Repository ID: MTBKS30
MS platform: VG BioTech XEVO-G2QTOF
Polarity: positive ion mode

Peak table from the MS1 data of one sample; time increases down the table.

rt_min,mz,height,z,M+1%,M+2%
0.95,361.140,2.9e2,-,-,-
0.95,279.048,7.1e2,-,-,-
0.95,134.049,4.9e2,-,-,-
0.95,739.176,4.9e2,-,-,-
0.95,558.076,4.0e2,-,-,-
0.95,172.098,3.8e2,-,-,-
0.95,128.070,3.5e2,-,-,-
0.95,783.227,3.2e2,-,-,-
0.95,95.048,5.1e2,-,-,-
0.95,161.049,3.5e2,-,-,-
0.95,271.082,5.0e2,-,-,-
0.95,101.024,5.0e2,-,-,-
0.95,494.998,4.1e2,-,-,-
0.95,277.001,3.5e2,-,-,-
0.95,388.179,3.1e2,-,-,-
0.96,541.143,6.8e2,2,60,-
0.96,370.084,5.4e2,-,-,-
0.96,136.075,5.1e2,-,-,-
0.96,333.084,4.1e2,-,-,-
0.96,87.044,3.3e2,-,-,-
0.96,95.013,7.9e2,-,-,-
0.96,397.036,7.0e2,-,-,-
0.96,150.077,6.5e2,-,-,-
0.96,171.029,5.2e2,-,-,-
0.96,168.991,4.6e2,-,-,-
0.96,613.160,3.7e2,-,-,-
0.96,198.148,3.6e2,-,-,-
0.96,243.025,3.2e2,-,-,-
0.96,136.062,3.2e2,-,-,-
0.96,144.101,4.0e2,-,-,-
0.96,739.145,3.4e2,-,-,-
0.96,664.112,3.1e2,-,-,-
0.96,84.045,2.9e2,-,-,-
0.96,544.132,3.7e2,-,-,-
0.96,205.117,3.7e2,-,-,-
0.96,150.978,3.0e2,-,-,-
0.96,194.076,2.9e2,-,-,-
0.97,405.012,8.0e2,-,-,-
0.97,157.047,7.1e2,-,-,-
0.97,140.994,5.2e2,-,-,-
0.97,650.197,3.0e2,-,-,-
0.97,241.154,3.0e2,-,-,-
0.97,576.091,7.2e2,-,-,-
0.97,203.056,4.4e2,-,-,-
0.97,414.050,4.0e2,-,-,-
0.97,837.104,3.7e2,-,-,-
0.97,476.150,2.9e2,-,-,-
0.97,664.125,4.7e2,-,-,-
0.98,405.008,7.1e2,-,-,-
0.98,368.006,4.3e2,-,-,-
0.98,205.947,4.3e2,-,-,-
0.98,128.072,4.0e2,-,-,-
0.98,370.092,3.2e2,-,-,-
0.98,495.013,7.7e2,-,-,-
0.98,147.077,4.3e2,-,-,-
0.98,148.097,3.5e2,-,-,-
0.98,256.080,3.5e2,-,-,-
0.98,321.966,3.4e2,-,-,-
0.98,119.087,2.9e2,-,-,-
0.98,172.096,5.1e2,-,-,-
0.98,368.001,3.8e2,1,26,-
0.98,162.022,8.0e2,-,-,-
0.98,356.155,4.9e2,-,-,-
0.98,175.025,3.4e2,-,-,-
0.98,219.966,3.1e2,-,-,-
0.98,836.115,3.0e2,-,-,-
0.99,95.015,4.1e2,-,-,-
0.99,310.076,3.8e2,-,-,-
0.99,664.114,3.1e2,-,-,-
0.99,306.001,4.8e2,-,-,-
0.99,219.025,4.0e2,-,-,-
0.99,346.048,5.5e2,-,-,-
0.99,116.072,4.7e2,-,-,-
0.99,310.097,6.5e2,-,-,-
0.99,89.023,4.8e2,-,-,-
0.99,141.015,4.3e2,-,-,-
0.99,171.028,4.0e2,-,-,-
0.99,219.028,3.5e2,-,-,-
0.99,517.006,2.9e2,-,-,-
0.99,613.148,3.2e2,-,-,-
1.00,204.085,3.5e2,-,-,-
1.00,140.997,3.0e2,-,-,-
1.00,132.142,5.6e2,-,-,-
1.00,177.036,4.7e2,-,-,-
1.00,460.217,4.3e2,-,-,-
1.00,157.017,6.3e2,-,-,-
1.01,186.997,5.7e2,-,-,-
1.01,310.082,4.4e2,-,-,-
1.01,219.968,3.1e2,-,-,-
1.01,405.016,5.3e2,-,-,-
1.01,321.960,4.0e2,-,-,-
1.01,161.044,3.9e2,-,-,-
1.01,143.036,6.0e2,-,-,-
1.01,157.048,2.9e2,-,-,-
1.02,134.050,3.0e2,-,-,-
1.02,177.044,5.1e2,-,-,-
1.02,346.040,3.4e2,-,-,-
1.03,177.958,3.3e2,-,-,-
1.03,309.088,5.8e2,-,-,-
1.03,310.089,3.6e2,-,-,-
1.04,495.026,3.6e2,-,-,-
1.04,367.994,2.9e2,-,-,-
1.04,179.048,8.2e2,-,-,-
1.04,324.016,3.3e2,-,-,-
1.04,157.008,3.9e2,-,-,-
1.05,202.954,5.3e2,-,-,-
1.05,175.024,3.7e2,-,-,-
1.05,128.951,3.4e2,-,-,-
1.05,230.994,3.2e2,-,-,-
1.05,160.095,3.3e2,-,-,-
1.05,130.051,7.9e2,-,-,-
1.08,202.950,7.0e2,-,-,-
1.08,187.000,4.9e2,-,-,-
1.08,322.968,4.7e2,-,-,-
1.08,141.960,5.4e2,-,-,-
1.08,286.917,3.6e2,-,-,-
1.08,129.022,3.4e2,-,-,-
1.08,275.981,4.2e2,-,-,-
1.08,141.957,3.7e2,-,-,-
1.08,285.903,3.4e2,-,-,-
1.08,285.907,3.5e2,-,-,-
1.08,159.945,3.3e2,-,-,-
1.09,131.031,3.5e2,-,-,-
1.09,259.964,3.2e2,-,-,-
1.09,405.004,3.2e2,-,-,-
1.09,160.060,6.6e2,-,-,-
1.09,160.066,4.7e2,-,-,-
1.09,393.979,2.9e2,-,-,-
1.10,177.955,4.0e2,-,-,-
1.10,231.967,2.9e2,-,-,-
1.10,127.039,3.2e2,-,-,-
1.10,393.986,3.2e2,-,-,-
1.10,150.061,2.9e2,-,-,-
1.11,309.092,4.1e2,-,-,-
1.11,277.032,3.9e2,-,-,-
1.11,321.970,3.4e2,-,-,-
1.11,128.952,3.6e2,-,-,-
1.12,231.973,3.0e2,-,-,-
1.12,309.103,3.0e2,-,-,-
1.12,150.058,4.5e2,-,-,-
1.12,277.037,3.9e2,-,-,-
1.12,381.072,3.0e2,-,-,-
1.13,89.023,5.6e2,-,-,-
1.13,321.971,3.2e2,-,-,-
1.13,177.953,3.2e2,-,-,-
1.13,322.971,3.7e2,1,21,-
1.13,143.031,4.6e2,-,-,-
1.14,277.031,3.4e2,-,-,-
1.14,333.963,2.9e2,-,-,-
1.14,393.981,2.9e2,-,-,-
1.14,285.909,3.6e2,-,-,-
1.14,310.087,2.9e2,-,-,-
1.14,309.091,4.3e2,-,-,-
1.15,335.980,5.3e2,1,28,-
1.15,150.059,5.1e2,-,-,-
1.16,286.919,3.4e2,-,-,-
1.16,309.094,3.4e2,-,-,-
1.16,405.015,3.2e2,-,-,-
1.16,230.990,5.2e2,-,-,-
1.16,177.039,3.9e2,-,-,-
1.16,379.970,3.2e2,-,-,-
1.16,175.023,5.6e2,-,-,-
1.17,113.963,3.9e2,-,-,-
1.17,201.956,3.3e2,-,-,-
1.17,263.017,6.6e2,-,-,-
1.17,335.977,4.4e2,-,-,-
1.17,187.000,2.9e2,-,-,-
1.18,128.950,5.6e2,-,-,-
1.18,141.017,2.9e2,-,-,-
1.18,130.967,4.6e2,-,-,-
1.18,147.030,5.2e2,-,-,-
1.18,263.955,4.8e2,-,-,-
1.19,202.946,4.4e2,-,-,-
1.19,175.026,5.2e2,-,-,-
1.19,127.039,3.0e2,-,-,-
1.19,143.034,6.0e2,-,-,-
1.19,335.943,4.6e2,-,-,-
1.19,115.036,4.1e2,-,-,-
1.19,72.081,4.4e2,-,-,-
1.19,115.042,3.3e2,-,-,-
1.19,158.961,6.0e2,-,-,-
1.19,174.076,4.2e2,-,-,-
1.20,130.050,3.8e2,-,-,-
1.20,381.080,3.8e2,-,-,-
1.20,147.026,4.3e2,-,-,-
1.21,175.024,6.2e2,1,14,-
1.21,263.013,5.4e2,-,-,-
1.21,202.955,5.0e2,-,-,-
1.21,130.053,3.0e2,-,-,-
1.22,113.966,3.3e2,-,-,-
1.22,230.990,5.4e2,-,-,-
1.22,201.954,3.3e2,-,-,-
1.22,174.078,2.9e2,-,-,-
1.22,189.043,4.4e2,-,-,-
1.23,130.965,5.4e2,-,-,-
1.23,437.972,3.7e2,-,-,-
1.23,263.016,5.3e2,-,-,-
1.23,335.981,3.0e2,-,-,-
1.24,187.001,3.0e2,-,-,-
1.24,124.038,3.3e2,-,-,-
